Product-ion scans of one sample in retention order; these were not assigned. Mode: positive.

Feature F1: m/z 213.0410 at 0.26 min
strong (>30%): 106.0528 111.0763 113.0733 125.9885 143.9995 152.9852 153.0442 156.0847 168.0062 171.0480 174.0104 180.0405 181.0031 183.9601 184.0626 185.9545 192.0358 195.9605 195.9883 199.0030 200.9814 211.1443

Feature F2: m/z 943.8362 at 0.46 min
strong (>30%): 209.0807 228.1269 242.0415 269.1734 299.1592 333.0958 390.9144 407.8711 413.1003 548.8829 623.8883 657.9467 678.8805 703.6164 705.4598 716.9547 727.3559 735.3746 771.1514 783.2175 825.1375 829.3729

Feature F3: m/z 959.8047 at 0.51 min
strong (>30%): 227.1152 308.9477 369.1190 398.1080 407.1400 545.7871 574.4764 576.8111 625.8732 627.9111 660.4351 674.6304 737.3727 738.8704 759.4806 779.1019 800.5886 816.1192 824.7889 834.6654 881.4521 902.4312

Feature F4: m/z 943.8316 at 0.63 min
strong (>30%): 349.1078 486.2238 585.7347 659.8979 754.5198 762.9777 798.5119 817.9391
medium (5-30%): 483.8308 540.5646 704.7569

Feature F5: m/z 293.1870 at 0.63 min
strong (>30%): 100.0811 135.0653 142.1258 152.8587 160.1373 176.0698 207.0713 221.0977 232.9734 249.0417 249.0888 256.1194 273.2129 274.2247 291.2201
medium (5-30%): 139.0465 229.0746 250.2239 277.1157 291.1628

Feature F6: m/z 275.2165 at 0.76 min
strong (>30%): 115.9602 130.9665 155.0885 159.0865 197.1730 207.9543 213.1575 238.9894 254.9267 257.2473 269.7582
medium (5-30%): 232.9583 234.9489

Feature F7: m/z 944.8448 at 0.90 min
strong (>30%): 117.9097 235.0617 235.1105 284.8746 600.7796 611.7798 615.8867 651.5665 658.3961 688.4545 714.8090 727.0715 833.6021 849.9877 872.5475 873.8412 874.5590 877.3860 913.1335 942.0914
medium (5-30%): 775.8226 878.9193

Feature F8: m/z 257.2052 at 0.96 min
strong (>30%): 117.0943 122.8370 149.1347 181.1171 211.2038 211.9940 223.0400 223.0935 228.1449

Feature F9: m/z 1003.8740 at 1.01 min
strong (>30%): 943.9857
medium (5-30%): 90.9302 423.9330 552.8342 656.0593 658.9832 685.1895 784.4375 790.3677 824.9543 833.4697 859.4180 944.9882 945.9859 947.8352 981.6251
weak (<5%): 548.7336 790.9944

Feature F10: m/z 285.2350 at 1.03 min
strong (>30%): 109.0693 158.9057 162.0062 169.8286 173.1537 185.1592 199.1619 201.1806 215.0589 227.0162 229.2223 239.1524 265.1596 265.2504 268.0254 272.1591 283.1976

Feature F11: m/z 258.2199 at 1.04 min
strong (>30%): 103.0774 159.1441 174.9942 205.1116 223.0549 256.2660
medium (5-30%): 229.2012 239.2416

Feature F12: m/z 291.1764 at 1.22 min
strong (>30%): 160.1359
medium (5-30%): 114.1033 130.0957 139.0394 140.1115 142.1231 160.1825 182.0180 227.1151 234.9121 247.2423 255.1045 273.2100 275.2141 289.2169
weak (<5%): 234.1868

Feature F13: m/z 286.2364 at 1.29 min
strong (>30%): 91.0441 131.1077 167.1835 178.1381 181.1948 189.0544 194.9411 201.1947 220.7841 221.1036 223.2095 237.8616 243.0580 243.1821 248.2447 259.2083 266.2560 267.1465 271.1194 283.1307 283.9617 284.2987

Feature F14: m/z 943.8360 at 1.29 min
strong (>30%): 174.0530 344.7231 549.6898 577.9395 593.8781 617.9329 638.5621 646.9218 658.1866 686.8054 700.6424 723.3577 843.9471 871.9185 922.9312 940.9799 943.8451
medium (5-30%): 190.8123 195.8340 378.2047

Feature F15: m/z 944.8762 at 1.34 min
strong (>30%): 135.0004 333.2117 367.0723 557.8093 563.8982 715.3140 728.8749 761.8179 785.0391 801.3199 843.1431 880.8192 941.2845
medium (5-30%): 86.9928 812.1948 903.7101

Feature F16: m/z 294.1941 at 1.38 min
strong (>30%): 160.1355
medium (5-30%): 98.1062 118.0112 138.0463 140.1067 158.9207 159.8553 159.9711 161.1335 161.9656 162.1429 177.0911 180.8895 184.8290 191.0294 207.9857 233.1586 250.0853 273.2172

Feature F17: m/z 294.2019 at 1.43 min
strong (>30%): 160.1343
medium (5-30%): 146.8712 160.1600 162.1404 169.8805 172.1653 177.0111 182.0799 220.8463 226.0189 228.0849 235.9626 236.9020 238.9247 275.2373 279.2332

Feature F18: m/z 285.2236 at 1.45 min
strong (>30%): 88.0316 155.1852 171.1460 193.9949 195.1746 199.0300 204.9407 213.0297 244.9075 247.2466 265.2796 283.1508
medium (5-30%): 208.1380 265.2504

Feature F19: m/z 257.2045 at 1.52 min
strong (>30%): 82.9358 103.0782 109.1066 124.1238 137.1266 139.1168 166.9904 170.0879 173.1539 182.0609 187.9286 201.2058 201.7594 210.1580 217.9428 219.0164 225.7465 233.0431 235.0401 238.9768 239.1460 240.2336

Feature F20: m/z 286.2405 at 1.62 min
strong (>30%): 95.0866 123.0178 135.1183 145.1207 160.0289 171.1379 173.1614 185.0020 187.1764 188.8928 191.9849 210.1695 214.9799 223.2063 225.1041 246.9450 250.1481 267.2275 268.9642 283.2577 283.9446 284.2499

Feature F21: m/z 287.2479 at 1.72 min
strong (>30%): 285.2767
medium (5-30%): 77.0373 89.0989 103.0793 107.0874 117.0985 118.9447 137.0986 146.9748 149.1322 171.0755 177.9202 194.0002 221.0265 243.2409 267.2601 284.3069 285.0893 285.1666
weak (<5%): 264.3111

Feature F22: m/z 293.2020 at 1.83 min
strong (>30%): 160.1342 291.1917
medium (5-30%): 123.0498 130.0525 133.1571 139.0441 140.1138 142.1254 151.0410 163.0767 166.0916 206.0816 207.0626 254.0154 265.8923 273.2217 276.7214 291.2407
weak (<5%): 147.8712

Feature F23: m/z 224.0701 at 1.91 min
strong (>30%): 112.9562 141.9712 159.9734 162.9952 164.9011 179.1139 182.9883 189.1307 193.0036 199.0044 205.1597 207.9826 219.1606

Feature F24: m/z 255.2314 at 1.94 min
strong (>30%): 117.0964 145.9369 165.1646 171.1432 197.1254 227.0220 236.0939 239.0691 239.1953 255.2347
medium (5-30%): 221.9565

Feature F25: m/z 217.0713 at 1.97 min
strong (>30%): 154.9100 166.9313 170.0126 170.9142 174.9937 183.1015

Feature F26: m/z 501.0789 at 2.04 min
strong (>30%): 123.0508 134.9633 140.0618 215.0701 215.8968 218.8277 326.9675 356.9665 405.0980 422.0905 438.0650 441.2989 442.1102 453.2256

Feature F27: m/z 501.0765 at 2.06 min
strong (>30%): 137.0566 158.9783 169.1030 192.0565 240.0792 243.9053 313.1129 325.0275 341.2362 348.9772 357.3954 383.2791 414.0223 422.0784 427.0192 427.1755 434.4615 442.3071 443.2828 469.1742
medium (5-30%): 426.3780 441.3199

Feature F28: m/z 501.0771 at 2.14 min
strong (>30%): 154.0978 190.9247 225.8809 232.9609 246.0232 257.0786 264.0069 281.1848 299.9613 300.7821 307.8428 334.0838 376.0516 396.4771 399.9916 411.3502 422.2583 428.8058 444.1169 454.0734 461.0074 481.2423

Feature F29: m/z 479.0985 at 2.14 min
strong (>30%): 104.9830 115.0425 123.9487 136.0590 197.0777 198.0847 209.0817 215.0848 221.0826 227.0893 268.9803 281.1047 282.1081 293.1147 311.1161 333.0190 386.9148
medium (5-30%): 133.0606 251.0836 299.1072 381.0034 391.0475

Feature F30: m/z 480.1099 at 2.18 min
strong (>30%): 115.0382 142.0256 179.0179 182.0553 185.0808 192.0839 197.0803 202.0645 205.0541 220.0746 227.0037 264.0908 275.0881 449.0873 468.7214
medium (5-30%): 110.0772 179.0365 199.0435 208.0714 210.0827 317.1256 332.2130

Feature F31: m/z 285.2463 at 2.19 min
strong (>30%): 99.0464 131.0026 139.0814 165.0722 167.0081 170.9685 176.9789 199.0463 209.1953 212.0109 212.1413 213.2005 224.1047 229.2368 238.0575 239.0656 243.2312 256.0807 263.0052 267.1604 283.1637 283.2807

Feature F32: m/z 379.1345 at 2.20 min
strong (>30%): 183.0124 197.0244 199.1305 250.1037 251.0897 273.1705 274.2010 318.2177 321.2318 323.1320 333.3129 337.1860 341.3425 365.9440

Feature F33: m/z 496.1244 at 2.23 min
strong (>30%): 154.0641 185.0825 225.0593 330.0480
medium (5-30%): 115.0426 133.0549 152.0503 239.0660 277.1585 281.1013 311.0987 321.0112 327.2594 341.0710 347.1366 400.9197 401.9603 424.1171 427.0482 453.2726 461.0974 461.3324

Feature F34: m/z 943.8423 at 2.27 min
strong (>30%): 221.1301 241.1042 324.1494 362.9321 423.1056 425.1465 501.1498 584.4973 589.0478 611.1790 625.5093 681.1322 686.0125 687.9841 689.2687 705.0419 836.5573 852.0536 878.1105 882.0778 884.1476 915.1002

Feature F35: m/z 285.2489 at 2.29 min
strong (>30%): 109.0650 111.0817 127.0809 173.1561 181.1597 182.0447 182.7838 209.1839 210.9693 215.2015 229.2038 241.9792 242.1495 244.9943 247.2452 265.1138 265.2629 266.0965 266.2539 283.1101 283.1805 283.2876

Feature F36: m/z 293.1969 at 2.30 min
strong (>30%): 160.1357 161.1417
medium (5-30%): 98.1001 102.1238 133.0697 142.1229 147.9823 158.1237 169.2012 185.0804 198.9846 206.0127 213.0060 214.0849 251.1844 252.9284 254.8880 274.0759 281.0512 291.1418 291.1928 293.1929

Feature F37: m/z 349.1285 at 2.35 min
strong (>30%): 93.8893 110.0419 135.1160 160.1383 172.0921 185.0806 188.1142 189.0733 204.0952 205.0430 230.9517 231.0636 275.0984 294.1003 312.0928 313.1237 324.3141 329.1882 347.2398
medium (5-30%): 154.0789 160.1573 161.1435

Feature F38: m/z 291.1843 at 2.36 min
strong (>30%): 160.1345 273.2238
medium (5-30%): 95.9130 120.0824 123.1194 139.0417 142.1373 177.0057 207.0711 228.2289 230.0815 246.1514 288.9630 289.1050 289.1329 289.1592 289.2184
weak (<5%): 222.7398

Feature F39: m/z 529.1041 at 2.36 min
strong (>30%): 157.0173 196.0149 249.1546 281.1349 282.9597 289.1050 310.0817 321.9782 346.0653 357.9413 359.0528 432.4648 436.8418 441.0945 460.2090 463.1165 469.2219 470.4987 492.0946 510.1984 512.0609 527.1660

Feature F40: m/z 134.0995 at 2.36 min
strong (>30%): 90.0651 101.0129 113.9640 131.9748 132.1075

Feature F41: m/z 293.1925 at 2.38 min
strong (>30%): 142.1238 143.1259 160.1345 161.1384 189.0569 228.9359 271.0569 273.2268
medium (5-30%): 103.0934 115.1301 158.1189 158.9582 162.1301 179.0740 185.9288 216.1075 250.9639 251.1878 257.1489 257.7747 277.1187 291.0930

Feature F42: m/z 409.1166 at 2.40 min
strong (>30%): 106.0480 125.0389 136.0614 201.0901 225.1161 233.0765 244.9166 278.1367 288.9359 294.2300 312.9688 317.0765 319.0923 332.9357 345.0739 349.0146 371.2014 390.1314 406.2447 407.1271 407.1677 409.1135

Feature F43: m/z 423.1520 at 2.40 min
strong (>30%): 187.0131 195.0660 223.1082 294.1037 317.9523 326.1012 328.0915 339.2030 340.8873 357.2075 358.9774 393.0099 421.2083

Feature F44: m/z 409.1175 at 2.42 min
strong (>30%): 110.0314 119.0880 124.0418 147.9873 151.1095 174.1447 183.0180 184.0748 228.0636 249.0258 250.0631 291.0470 291.9882 319.0994 321.0147 326.1874 328.7983 342.0898 357.2526 376.0325 384.2461 406.3288

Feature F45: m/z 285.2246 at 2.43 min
strong (>30%): 79.0359 97.0702 110.0189 132.9619 143.1021 159.0812 170.1501 193.0811 223.1319 227.8532 239.1644 250.1481 253.2673 265.2565 266.1096 267.1071 267.2763 269.0653 273.0788 283.0098 283.1109 283.1516

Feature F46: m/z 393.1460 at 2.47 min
strong (>30%): 111.0355 182.0794 213.1599 227.0936 284.1589 312.8944 318.9320 327.0502 332.0317 336.9888 347.1911 349.7692 351.9647 374.1089 375.2645 375.2915 391.0433 391.1299
medium (5-30%): 218.7776 297.0901

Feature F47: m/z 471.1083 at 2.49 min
strong (>30%): 99.0505 157.0522 191.0787 197.0553 234.0860 236.0876 262.0350 275.1048 318.0940 347.1543 364.3396 376.9821 377.0903 410.0475 414.2612 429.2344 444.5111 467.9207 468.2526 469.1095 469.1649 469.2043

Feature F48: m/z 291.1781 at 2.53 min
strong (>30%): 98.1001 114.0989 116.1143 140.1122 146.1170 160.1360 186.0291 233.1430 257.1710 274.0792 276.0826 289.1318 289.2130 289.2976
medium (5-30%): 81.0922 142.1229 161.1382 213.7501 273.2213 274.1418 274.2142 276.2049

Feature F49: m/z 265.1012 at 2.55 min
strong (>30%): 128.0606 156.0560 221.1148 224.8708 227.0755 239.0563 242.0841 243.0449 247.1290 249.1478 251.0854
medium (5-30%): 111.0459 129.9547 141.0761 150.8891 170.9944 171.1220 174.9963 205.0853 231.1387 249.1132 265.1037

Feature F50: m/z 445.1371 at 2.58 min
strong (>30%): 117.0725 265.1418
medium (5-30%): 76.9219 123.0816 133.0696 139.0461 141.0738 145.1084 159.0834 170.1005 201.0840 214.2040 217.1205 235.1312 239.1486 247.1365 266.1495 289.0639 307.1131 346.9907 372.9395 395.2254

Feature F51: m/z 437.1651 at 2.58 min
strong (>30%): 139.0438 153.0823 159.0860 210.9083 226.0092 277.1116 288.9116 303.0984 310.1546 310.2948 351.1411 354.1706 357.2181 378.1417 378.9005 379.0322 394.0671 405.2257 416.1909 419.0701 430.7161 435.2328

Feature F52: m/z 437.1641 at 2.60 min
strong (>30%): 141.0573 178.0394 189.0019 205.0370 250.0722 270.1497 289.9443 303.1020 321.1390 345.9574 349.6984 350.9983 351.1475 357.2144 369.0186 400.7915 406.7174 435.1873 435.2709
medium (5-30%): 195.8363

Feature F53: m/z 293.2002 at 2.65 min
strong (>30%): 87.0427 140.1111 141.0927 142.1192 160.1350 199.1108 206.9018 210.0307 235.0946 245.1466 260.1632 268.9832 273.0915 273.1441 273.2149 274.2239 280.1576 291.2233 291.2502
medium (5-30%): 175.0753 245.0687 291.1144

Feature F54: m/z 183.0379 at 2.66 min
strong (>30%): 97.9744 112.9560 118.9445 119.0291 125.1054 141.9612 143.9577 155.0723 170.0616 181.0898
medium (5-30%): 101.9568 123.0440 140.0475 147.1169 160.0512 181.0497

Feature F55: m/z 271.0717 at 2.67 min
strong (>30%): 120.1564 132.0523 143.1114 150.9356 158.9956 198.2553 207.0736 207.0937 210.0365 217.0883 225.0888 254.1576 266.0021 269.1139 269.1628

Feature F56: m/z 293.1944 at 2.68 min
strong (>30%): 160.1342
medium (5-30%): 126.0889 128.1147 131.0003 161.1371 165.0082 165.0542 169.1675 184.9719 189.0484 208.0885 209.9528 218.9041 234.8170 235.0733 235.0977 249.0568 250.1540 255.2660 273.1047 273.2174 291.1170

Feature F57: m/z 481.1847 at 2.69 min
strong (>30%): 125.0008 132.1003 135.0926 137.0605 146.0375 194.0734 212.0774 222.0626 234.1496 256.9569 299.0825 305.0242 310.1335 315.1230 324.1951 325.0340 350.0778 361.0267 391.1295 405.2576 416.1501 462.3021

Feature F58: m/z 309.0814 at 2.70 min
strong (>30%): 141.1115 160.1393 173.9973 192.0396 219.0690 232.0714 272.0959 275.1374 275.9731 296.6783 307.1157 307.1525 307.1897
medium (5-30%): 135.8685 180.9773 234.0856 247.1290 249.1791

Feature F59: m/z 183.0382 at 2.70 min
strong (>30%): 97.9719 116.9519 123.0481 125.0564 141.9624 153.0601 155.0714 156.0665 158.9128 181.0871
medium (5-30%): 164.0612 173.1924

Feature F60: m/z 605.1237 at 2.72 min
strong (>30%): 109.0337 142.0753 153.0552 177.0582 181.1808 237.9100 240.0726 250.1161 251.1084 253.0832 281.1410 299.0722 309.1320 321.9560 357.1841 361.1856 369.1751 496.2207 502.1072 543.1524 602.1978 603.1976

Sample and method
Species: Homo sapiens
Mass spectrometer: maXis
Sample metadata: clinical group: healthy; extract: ethanol-water (1:1); material: skin swab; method: electrospray ionization (positive), C18 reverse phase, maXis Impact
Data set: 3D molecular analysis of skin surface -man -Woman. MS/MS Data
